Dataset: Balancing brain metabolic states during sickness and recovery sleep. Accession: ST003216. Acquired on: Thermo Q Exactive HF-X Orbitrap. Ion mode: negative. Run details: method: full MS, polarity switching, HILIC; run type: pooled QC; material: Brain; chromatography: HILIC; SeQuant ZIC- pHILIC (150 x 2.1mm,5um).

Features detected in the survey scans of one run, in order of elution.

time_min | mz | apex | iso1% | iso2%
16.06 | 726.7488 | 3.0e5 | - | -
16.08 | 73.0295 | 2.4e6 | - | -
16.08 | 408.8549 | 1.5e6 | - | -
16.08 | 355.8728 | 1.3e6 | - | -
16.08 | 375.8690 | 1.2e6 | - | -
16.08 | 454.8327 | 8.1e5 | - | -
16.08 | 487.8187 | 7.5e5 | - | -
16.08 | 628.7713 | 6.8e5 | - | -
16.08 | 646.7658 | 4.7e5 | - | -
16.08 | 461.8374 | 4.1e5 | - | -
16.08 | 567.8014 | 4.1e5 | - | -
16.08 | 593.7833 | 3.8e5 | - | -
16.08 | 560.7973 | 3.6e5 | - | -
16.08 | 562.7988 | 3.6e5 | - | -
16.08 | 654.7524 | 3.3e5 | - | -
16.08 | 613.7799 | 3.2e5 | - | -
16.08 | 734.7364 | 3.0e5 | - | -
16.10 | 157.1233 | 4.5e6 | - | -
16.10 | 182.9313 | 4.5e6 | - | -
16.10 | 416.8419 | 3.4e6 | - | -
16.10 | 350.8700 | 3.2e6 | - | -
16.10 | 456.8345 | 1.4e6 | - | -
16.10 | 151.0400 | 1.0e6 | - | -
16.10 | 401.8505 | 9.5e5 | - | -
16.10 | 434.8365 | 8.2e5 | - | -
16.10 | 522.8062 | 7.8e5 | - | -
16.10 | 381.8543 | 6.1e5 | - | -
16.10 | 495.8058 | 4.6e5 | - | -
16.10 | 574.7697 | 4.0e5 | - | -
16.10 | 552.7879 | 3.1e5 | - | -
16.11 | 310.8776 | 4.1e6 | - | -
16.11 | 156.9518 | 7.8e5 | - | -
16.11 | 380.8513 | 6.5e5 | - | -
16.11 | 462.8199 | 5.8e5 | - | -
16.11 | 446.8232 | 5.7e5 | - | -
16.11 | 363.8598 | 5.5e5 | - | -
16.11 | 442.8234 | 5.3e5 | - | -
16.11 | 288.8957 | 4.4e5 | - | -
16.11 | 284.8983 | 3.8e5 | - | -
16.11 | 644.7451 | 3.6e5 | - | -
16.11 | 486.8157 | 3.6e5 | - | -
16.11 | 383.8559 | 3.4e5 | - | -
16.11 | 312.8758 | 3.0e5 | - | -
16.13 | 178.9340 | 4.4e6 | - | -
16.13 | 432.8157 | 2.3e6 | - | -
16.13 | 366.8439 | 1.9e6 | - | -
16.13 | 274.8871 | 1.5e6 | - | -
16.13 | 472.8083 | 7.9e5 | - | -
16.13 | 340.8587 | 7.5e5 | - | -
16.13 | 538.7802 | 6.1e5 | - | -
16.13 | 371.8467 | 4.2e5 | - | -
16.13 | 462.7972 | 4.2e5 | - | -
16.13 | 314.8796 | 3.5e5 | - | -
16.13 | 222.9238 | 3.2e5 | - | -
16.15 | 326.8515 | 3.1e6 | - | -
16.15 | 95.9857 | 3.1e6 | - | -
16.15 | 234.8945 | 1.8e6 | - | -
16.15 | 171.1391 | 1.7e6 | - | -
16.15 | 382.8181 | 1.6e6 | - | -
16.15 | 448.7898 | 1.4e6 | - | -
16.15 | 262.8779 | 6.5e5 | - | -
16.15 | 161.9574 | 6.4e5 | - | -
16.15 | 488.7824 | 6.3e5 | - | -
16.15 | 356.8328 | 5.9e5 | - | -
16.15 | 296.8948 | 5.7e5 | - | -
16.15 | 396.8251 | 5.4e5 | - | -
16.15 | 504.7566 | 4.9e5 | - | -
16.15 | 244.9317 | 4.9e5 | - | -
16.15 | 328.8497 | 4.0e5 | - | -
16.15 | 478.7711 | 3.4e5 | - | -
16.15 | 450.7880 | 3.2e5 | - | -
16.15 | 180.9322 | 3.1e5 | - | -
16.17 | 87.0451 | 3.1e6 | - | -
16.17 | 342.8254 | 2.7e6 | - | -
16.17 | 96.9696 | 2.0e6 | - | -
16.17 | 200.9419 | 1.7e6 | - | -
16.17 | 84.0091 | 1.6e6 | - | -
16.17 | 89.0244 | 1.3e6 | - | -
16.17 | 464.7636 | 1.2e6 | - | -
16.17 | 344.8236 | 5.7e5 | - | -
16.17 | 304.8695 | 5.6e5 | - | -
16.17 | 252.9052 | 4.5e5 | - | -
16.17 | 466.7616 | 4.1e5 | - | -
16.17 | 412.7993 | 4.0e5 | - | -
16.17 | 586.7021 | 3.9e5 | - | -
16.17 | 520.7308 | 3.8e5 | - | -
16.17 | 384.8161 | 3.2e5 | - | -
16.19 | 112.0516 | 2.7e6 | - | -
16.19 | 398.7919 | 1.5e6 | - | -
16.19 | 290.8610 | 1.2e6 | - | -
16.19 | 194.9079 | 9.5e5 | - | -
16.19 | 480.7378 | 9.1e5 | - | -
16.19 | 536.7048 | 3.5e5 | - | -
16.19 | 400.7899 | 3.3e5 | - | -
16.19 | 494.7450 | 3.3e5 | - | -
16.21 | 118.9576 | 3.7e6 | - | -
16.21 | 94.9903 | 2.5e6 | - | -
16.21 | 320.8435 | 1.3e6 | - | -
16.21 | 372.8067 | 5.3e5 | - | -
16.21 | 428.7731 | 4.6e5 | - | -
16.21 | 510.7190 | 3.0e5 | - | -
16.23 | 358.7995 | 3.0e6 | 4 | 28
16.23 | 129.0921 | 2.6e6 | - | -
16.23 | 414.7660 | 1.4e6 | - | -
16.23 | 496.7119 | 1.4e6 | - | -
16.23 | 498.7096 | 5.7e5 | - | -
16.23 | 416.7641 | 5.4e5 | - | -
16.23 | 420.7999 | 4.6e5 | - | -
16.23 | 282.8876 | 4.1e5 | - | -
16.25 | 115.0764 | 4.8e6 | - | -
16.25 | 78.9591 | 2.8e6 | - | -
16.25 | 312.8689 | 1.4e6 | - | -
16.25 | 214.9107 | 1.1e6 | - | -
16.25 | 119.0016 | 7.8e5 | - | -
16.25 | 596.6686 | 4.7e5 | - | -
16.25 | 360.8621 | 4.1e5 | - | -
16.25 | 552.6785 | 4.1e5 | - | -
16.25 | 174.9762 | 3.2e5 | - | -
16.26 | 118.9576 | 4.4e6 | - | -
16.26 | 250.8685 | 3.0e6 | - | -
16.26 | 298.8615 | 1.7e6 | - | -
16.26 | 474.7296 | 7.5e5 | - | -
16.26 | 74.9678 | 7.2e5 | - | -
16.26 | 210.8820 | 5.9e5 | - | -
16.26 | 172.9260 | 5.8e5 | - | -
16.26 | 183.9653 | 5.1e5 | - | -
16.26 | 242.8951 | 3.9e5 | - | -
16.26 | 300.8597 | 3.9e5 | - | -
16.26 | 390.7788 | 3.4e5 | - | -
16.26 | 308.8331 | 3.4e5 | - | -
16.26 | 634.6243 | 3.3e5 | - | -
16.26 | 218.9140 | 3.2e5 | - | -
16.28 | 336.8176 | 4.9e6 | 4 | 29
16.28 | 260.9057 | 4.4e6 | 4 | 17
16.28 | 216.9158 | 2.0e6 | - | -
16.28 | 306.8349 | 1.6e6 | - | -
16.28 | 177.9314 | 1.5e6 | - | -
16.28 | 398.8178 | 8.5e5 | - | -
16.28 | 254.8718 | 7.8e5 | - | -
16.28 | 240.8574 | 5.1e5 | - | -
16.28 | 450.7812 | 3.9e5 | - | -
16.28 | 476.7276 | 3.1e5 | - | -
16.30 | 512.6856 | 2.0e6 | - | -
16.30 | 436.7737 | 1.5e6 | 6 | 38
16.30 | 650.5986 | 4.9e5 | - | -
16.30 | 160.9463 | 4.0e5 | - | -
16.30 | 570.6503 | 3.6e5 | - | -
16.32 | 162.9475 | 3.9e6 | 2 | -
16.32 | 430.7398 | 2.9e6 | 4 | 40
16.32 | 134.0472 | 1.4e6 | - | -
16.32 | 84.0091 | 1.4e6 | - | -
16.32 | 514.6835 | 9.7e5 | - | -
16.32 | 162.9536 | 6.2e5 | - | -
16.32 | 612.6423 | 6.0e5 | - | -
16.32 | 568.6526 | 5.7e5 | - | -
16.32 | 536.7303 | 5.4e5 | - | -
16.32 | 652.5966 | 3.7e5 | - | -
16.32 | 614.6403 | 3.7e5 | - | -
16.34 | 252.8666 | 4.5e5 | - | -
16.34 | 160.9535 | 3.5e5 | - | -
16.36 | 89.0244 | 1.2e6 | - | -
16.38 | 157.1234 | 4.5e6 | - | -
16.38 | 121.0294 | 4.2e6 | - | -
16.38 | 388.7807 | 1.1e6 | - | -
16.38 | 350.8247 | 1.0e6 | - | -
16.38 | 444.7472 | 6.1e5 | - | -
16.38 | 564.6490 | 4.5e5 | - | -
16.40 | 626.6496 | 3.4e5 | - | -
16.41 | 526.6929 | 6.1e5 | - | -
16.41 | 488.7371 | 4.4e5 | - | -
16.45 | 171.1391 | 1.6e6 | - | -
16.47 | 78.9590 | 2.6e6 | - | -
16.47 | 89.0244 | 1.3e6 | - | -
16.47 | 540.7002 | 4.3e5 | - | -
16.49 | 464.7882 | 1.4e6 | - | -
16.49 | 502.7444 | 8.1e5 | 12 | 26
16.53 | 138.0196 | 3.5e6 | - | -
16.53 | 290.8609 | 7.7e5 | - | -
16.53 | 486.7704 | 5.3e5 | - | -
16.53 | 640.7530 | 4.7e5 | - | -
16.53 | 678.7087 | 3.3e5 | - | -
16.53 | 700.6910 | 3.0e5 | - | -
16.55 | 115.0764 | 4.9e6 | - | -
16.55 | 121.0294 | 4.6e6 | - | -
16.55 | 112.0516 | 2.9e6 | - | -
16.55 | 96.9696 | 2.0e6 | - | -
16.55 | 426.8322 | 1.7e6 | - | -
16.55 | 448.8143 | 1.1e6 | - | -
16.55 | 102.0560 | 8.7e5 | - | -
16.55 | 662.7353 | 3.7e5 | - | -
16.56 | 78.9590 | 3.1e6 | - | -
16.56 | 234.8944 | 9.7e5 | - | -
16.56 | 151.0399 | 9.0e5 | - | -
16.56 | 602.7968 | 7.5e5 | - | -
16.56 | 624.7790 | 4.5e5 | - | -
16.58 | 219.1754 | 3.3e6 | - | -
16.58 | 388.8765 | 2.0e6 | - | -
16.58 | 134.0471 | 1.6e6 | - | -
16.58 | 85.0295 | 7.3e5 | - | -
16.58 | 432.8404 | 3.9e5 | - | -
16.60 | 157.1233 | 4.6e6 | - | -
16.60 | 93.0345 | 4.5e6 | - | -
16.60 | 196.9385 | 4.0e6 | 2 | -
16.60 | 129.0920 | 2.6e6 | - | -
16.60 | 564.8406 | 1.4e6 | - | -
16.62 | 101.0607 | 4.2e6 | - | -
16.62 | 138.0195 | 3.8e6 | - | -
16.62 | 73.0294 | 2.7e6 | - | -
16.62 | 96.9695 | 2.3e6 | - | -
16.62 | 410.8583 | 1.4e6 | - | -
16.62 | 586.8227 | 9.9e5 | - | -
16.64 | 87.0451 | 3.3e6 | - | -
16.64 | 174.9526 | 8.1e5 | - | -
16.64 | 106.0409 | 4.1e5 | - | -
16.68 | 93.0012 | 1.0e6 | - | -
16.70 | 394.8843 | 5.5e5 | - | -
16.71 | 157.1232 | 4.5e6 | - | -
16.73 | 121.0294 | 4.5e6 | - | -
16.73 | 196.9385 | 4.2e6 | - | -
16.73 | 87.0451 | 3.5e6 | - | -
16.73 | 78.9590 | 3.3e6 | - | -
16.73 | 219.1753 | 3.3e6 | - | -
16.73 | 171.1390 | 1.7e6 | - | -
16.73 | 89.0243 | 1.4e6 | - | -
16.73 | 176.9606 | 1.4e6 | - | -
16.73 | 570.8485 | 5.2e5 | - | -
16.79 | 101.0607 | 4.0e6 | - | -
16.81 | 96.9696 | 2.1e6 | - | -
16.81 | 174.9521 | 9.7e5 | - | -
16.83 | 94.9805 | 4.7e6 | - | -
16.83 | 134.0471 | 1.4e6 | - | -
16.83 | 116.9284 | 5.4e5 | - | -
16.85 | 196.9385 | 4.1e6 | 1 | -
16.85 | 138.0195 | 3.9e6 | - | -
16.85 | 73.0294 | 2.6e6 | - | -
16.85 | 84.0090 | 1.5e6 | - | -
16.85 | 214.9366 | 9.2e5 | - | -
16.87 | 101.0607 | 4.2e6 | - | -
16.87 | 129.0920 | 2.6e6 | - | -
16.87 | 176.9607 | 1.5e6 | - | -
16.87 | 156.9482 | 5.3e5 | - | -
16.90 | 89.0243 | 1.3e6 | - | -
16.94 | 84.0090 | 1.7e6 | - | -
16.96 | 171.1392 | 1.6e6 | - | -
16.96 | 176.9358 | 4.0e5 | - | -
16.98 | 129.0920 | 2.4e6 | - | -
17.00 | 138.0195 | 3.6e6 | - | -
17.00 | 112.0515 | 3.1e6 | - | -
17.00 | 94.9902 | 2.4e6 | - | -
17.00 | 171.1390 | 1.7e6 | - | -
17.00 | 174.9601 | 7.7e5 | - | -
17.02 | 157.1232 | 4.5e6 | - | -
17.02 | 93.0345 | 4.4e6 | - | -
17.02 | 143.1076 | 3.5e6 | - | -
17.02 | 78.9590 | 3.2e6 | - | -
17.02 | 372.9023 | 2.7e6 | - | -
17.02 | 73.0294 | 2.5e6 | - | -
17.02 | 96.9695 | 2.2e6 | - | -
17.03 | 196.9385 | 3.6e6 | - | -
17.03 | 724.8329 | 4.5e5 | - | -
17.05 | 101.0607 | 4.2e6 | - | -
17.05 | 93.0012 | 9.9e5 | - | -
17.05 | 214.9366 | 9.9e5 | - | -
17.05 | 115.0399 | 9.8e5 | - | -
17.11 | 176.9606 | 1.5e6 | - | -
17.13 | 101.0607 | 4.1e6 | - | -
17.13 | 138.0195 | 3.9e6 | - | -
17.13 | 219.1753 | 3.3e6 | - | -
17.13 | 129.0920 | 2.5e6 | - | -
17.13 | 212.9125 | 1.9e6 | - | -
17.13 | 174.9610 | 1.0e6 | - | -
17.15 | 121.0294 | 4.3e6 | - | -
17.15 | 238.8916 | 6.6e5 | - | -
17.15 | 275.8818 | 5.6e5 | - | -
17.20 | 174.9519 | 9.2e5 | - | -
17.22 | 89.0244 | 1.2e6 | - | -
17.24 | 84.0090 | 1.5e6 | - | -
17.26 | 94.9806 | 4.7e6 | - | -
17.26 | 548.8665 | 2.0e6 | 6 | 5
17.26 | 212.9125 | 1.6e6 | - | -
17.28 | 138.0196 | 3.8e6 | - | -
17.28 | 94.9903 | 2.4e6 | - | -
17.30 | 94.9806 | 4.4e6 | - | -
17.30 | 78.9590 | 3.3e6 | - | -
17.30 | 219.1753 | 3.1e6 | - | -
17.30 | 96.9695 | 2.4e6 | - | -
17.30 | 151.0399 | 9.7e5 | - | -
17.33 | 87.0451 | 3.4e6 | - | -
17.33 | 171.1391 | 1.7e6 | - | -
17.33 | 176.9607 | 1.5e6 | - | -
17.33 | 158.9502 | 3.9e5 | - | -
17.35 | 196.9385 | 3.9e6 | - | -
17.35 | 78.9590 | 3.3e6 | - | -
17.35 | 102.0559 | 7.1e5 | - | -
17.35 | 272.8875 | 3.0e5 | - | -
17.37 | 216.9252 | 6.5e5 | - | -
17.39 | 143.1076 | 3.2e6 | - | -
17.39 | 214.9366 | 1.0e6 | - | -
17.41 | 196.9385 | 3.0e6 | - | -
17.41 | 129.0920 | 2.5e6 | - | -
17.41 | 174.9523 | 1.0e6 | - | -
17.43 | 115.0399 | 9.2e5 | - | -
17.49 | 219.1753 | 3.4e6 | - | -
17.49 | 73.0294 | 2.4e6 | - | -
17.49 | 96.9695 | 2.3e6 | - | -
17.49 | 176.9606 | 1.4e6 | - | -
17.50 | 78.9590 | 3.3e6 | - | -
17.50 | 196.9385 | 2.9e6 | - | -
17.50 | 352.9246 | 8.3e5 | - | -
17.52 | 138.0195 | 3.8e6 | - | -
17.52 | 175.9598 | 1.4e6 | - | -
17.52 | 174.9526 | 9.5e5 | - | -
17.52 | 272.9240 | 7.4e5 | - | -
17.54 | 129.0920 | 2.6e6 | - | -
17.54 | 89.0243 | 1.6e6 | - | -
17.54 | 171.1390 | 1.6e6 | - | -
17.54 | 134.0471 | 1.4e6 | - | -
17.54 | 152.0352 | 5.0e5 | - | -
17.54 | 332.9100 | 4.1e5 | - | -
17.56 | 94.9805 | 4.9e6 | - | -
17.56 | 157.1232 | 4.5e6 | - | -
17.56 | 112.0515 | 3.5e6 | - | -
17.56 | 219.1753 | 3.1e6 | - | -
17.58 | 174.9610 | 9.4e5 | - | -
17.58 | 174.9624 | 4.9e5 | - | -
17.60 | 96.9695 | 2.3e6 | - | -
17.60 | 151.0399 | 8.5e5 | - | -
17.60 | 174.9373 | 8.0e5 | - | -
17.64 | 174.9521 | 1.0e6 | - | -
17.64 | 85.0294 | 6.4e5 | - | -
17.65 | 115.0763 | 4.6e6 | - | -
17.65 | 78.9590 | 3.2e6 | - | -
17.65 | 112.0515 | 2.9e6 | - | -
17.69 | 93.0345 | 4.5e6 | - | -
17.69 | 129.0921 | 2.5e6 | - | -
17.69 | 93.0012 | 9.3e5 | - | -
17.69 | 174.9748 | 7.9e5 | - | -
17.71 | 121.0294 | 4.2e6 | - | -
17.71 | 87.0451 | 3.5e6 | - | -
17.71 | 84.0090 | 1.5e6 | 2 | -
17.71 | 351.9239 | 8.2e5 | - | -
17.73 | 138.0195 | 3.5e6 | - | -
17.77 | 94.9902 | 2.4e6 | - | -
17.77 | 115.0399 | 9.7e5 | - | -
17.79 | 112.0515 | 3.0e6 | - | -
17.79 | 196.9385 | 2.6e6 | - | -
17.79 | 73.0294 | 2.5e6 | - | -
17.79 | 102.0559 | 8.5e5 | - | -
17.79 | 372.8901 | 6.7e5 | - | -
17.80 | 115.0763 | 4.9e6 | - | -
17.80 | 78.9590 | 3.1e6 | - | -
17.82 | 191.0196 | 5.4e5 | - | -
17.84 | 179.0559 | 9.5e5 | - | -
17.84 | 87.7311 | 3.1e5 | - | -
17.86 | 121.0294 | 4.2e6 | - | -
17.86 | 129.0920 | 2.5e6 | - | -
17.86 | 374.8662 | 5.5e5 | - | -
17.88 | 94.9805 | 4.4e6 | - | -
17.88 | 143.1076 | 3.3e6 | - | -
17.88 | 174.9377 | 8.0e5 | - | -
17.88 | 174.9499 | 4.4e5 | - | -
17.94 | 78.9590 | 3.2e6 | - | -
17.94 | 179.0559 | 9.6e5 | - | -
17.94 | 174.9623 | 4.6e5 | - | -
17.95 | 129.0920 | 2.4e6 | - | -
17.97 | 157.9492 | 3.8e5 | - | -
17.99 | 101.0607 | 4.5e6 | - | -
17.99 | 143.1076 | 3.4e6 | - | -
17.99 | 87.0450 | 3.3e6 | - | -
17.99 | 174.0407 | 1.2e6 | - | -
18.01 | 94.9805 | 4.6e6 | - | -
18.01 | 94.9911 | 2.0e6 | - | -
18.05 | 96.9695 | 2.1e6 | - | -
18.05 | 84.0090 | 1.5e6 | - | -
18.07 | 176.9606 | 1.5e6 | - | -
18.09 | 121.0294 | 4.4e6 | - | -
18.09 | 138.0195 | 3.9e6 | - | -
18.09 | 143.1076 | 3.3e6 | - | -
18.09 | 166.9936 | 1.3e6 | - | -
18.11 | 93.0345 | 4.4e6 | - | -
18.11 | 157.1232 | 4.4e6 | - | -
18.11 | 87.0450 | 3.4e6 | - | -
18.11 | 78.9590 | 2.9e6 | - | -
18.11 | 94.9902 | 2.3e6 | - | -
18.12 | 179.0559 | 1.0e6 | - | -
18.12 | 702.8493 | 6.5e5 | - | -
18.14 | 129.0920 | 2.3e6 | - | -
18.14 | 94.9929 | 5.0e5 | - | -
18.18 | 174.9521 | 9.1e5 | - | -
18.20 | 112.0515 | 2.4e6 | - | -
18.20 | 176.9606 | 1.5e6 | - | -
18.20 | 214.9365 | 1.1e6 | - | -
18.22 | 94.9805 | 4.6e6 | - | -
18.22 | 121.0294 | 4.1e6 | - | -
18.22 | 73.0294 | 2.3e6 | - | -
18.22 | 174.9528 | 8.8e5 | - | -
18.22 | 216.9251 | 7.6e5 | - | -
18.24 | 138.0195 | 3.6e6 | - | -
18.24 | 87.0450 | 3.2e6 | - | -
18.26 | 171.1390 | 1.6e6 | - | -
